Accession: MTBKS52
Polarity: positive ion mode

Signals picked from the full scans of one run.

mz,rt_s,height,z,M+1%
219.097,351,1.6e1,-,-
569.128,352,1.3e1,-,-
227.022,352,2.0e1,-,-
493.108,353,1.0e1,-,-
112.960,354,1.3e1,-,-
237.956,355,4.7e1,-,-
689.197,355,1.7e1,-,-
186.957,356,5.3e1,-,-
690.230,356,1.0e1,-,-
358.135,356,2.4e1,-,-
367.113,357,1.4e1,-,-
169.972,358,1.8e1,-,-
141.957,358,4.4e1,-,-
112.957,358,1.4e1,-,-
110.021,360,1.5e1,-,-
143.957,361,1.1e1,-,-
158.003,362,1.7e1,-,-
1048.599,362,1.1e1,-,-
139.983,363,1.3e1,-,-
775.214,364,3.1e1,-,-
145.930,364,1.6e1,-,-
143.954,364,1.2e1,-,-
111.985,364,2.1e1,-,-
171.984,364,1.0e1,-,-
828.262,365,1.4e1,-,-
114.971,365,1.4e1,-,-
660.190,366,1.9e1,-,-
154.987,367,1.6e1,-,-
711.184,367,1.3e1,-,-
691.192,367,1.1e1,-,-
186.959,368,4.2e1,-,-
112.014,369,3.0e1,-,-
182.968,369,1.3e1,-,-
156.970,369,1.3e1,-,-
145.929,370,1.7e1,-,-
303.879,371,9.1e0,-,-
186.955,372,5.0e1,-,-
139.994,372,8.5e0,-,-
111.518,373,1.1e1,-,-
112.017,374,2.3e1,-,-
557.162,374,2.1e1,-,-
115.074,374,9.1e0,-,-
182.977,375,1.6e1,-,-
114.973,375,1.3e1,-,-
287.054,376,4.6e1,-,-
158.005,376,1.5e1,-,-
689.209,377,5.6e1,-,-
111.981,377,2.9e1,-,-
331.079,377,2.0e1,-,-
509.147,377,1.7e1,-,-
115.961,377,1.6e1,-,-
149.948,377,9.1e0,-,-
141.957,377,4.0e1,-,-
139.979,378,1.6e1,-,-
157.994,378,1.5e1,-,-
430.125,380,2.9e1,-,-
431.136,380,1.2e1,-,-
614.139,381,1.1e1,-,-
117.965,381,1.0e1,-,-
100.507,382,2.3e1,-,-
481.313,382,1.7e1,-,-
763.231,384,5.8e1,-,-
797.249,384,4.2e1,-,-
154.988,384,1.1e1,-,-
873.154,384,5.1e1,-,-
873.172,385,4.4e1,-,-
177.053,385,1.6e1,-,-
143.957,387,1.0e1,-,-
141.960,388,3.9e1,-,-
112.956,388,1.7e1,-,-
114.967,389,2.0e1,-,-
241.883,390,1.1e1,-,-
159.962,391,1.9e1,-,-
158.000,392,1.8e1,-,-
111.981,393,2.1e1,-,-
111.519,394,1.2e1,-,-
100.509,394,1.5e1,-,-
169.978,396,1.9e1,-,-
130.007,396,9.5e0,-,-
699.195,396,9.1e0,-,-
115.963,396,2.3e1,-,-
258.888,396,1.3e1,-,-
800.277,396,1.3e1,-,-
549.292,397,2.1e1,-,-
315.220,397,1.6e1,-,-
117.961,397,9.1e0,-,-
112.957,398,2.1e1,-,-
271.205,398,1.3e1,-,-
154.987,399,1.7e1,-,-
139.986,400,2.0e1,-,-
141.959,401,4.5e1,-,-
111.988,401,1.8e1,-,-
182.965,401,1.0e1,-,-
159.969,402,1.1e1,-,-
130.005,403,9.1e0,-,-
145.932,404,2.1e1,-,-
114.967,404,1.7e1,-,-
149.951,404,9.1e0,-,-
110.019,404,2.1e1,-,-
142.963,405,9.1e0,-,-
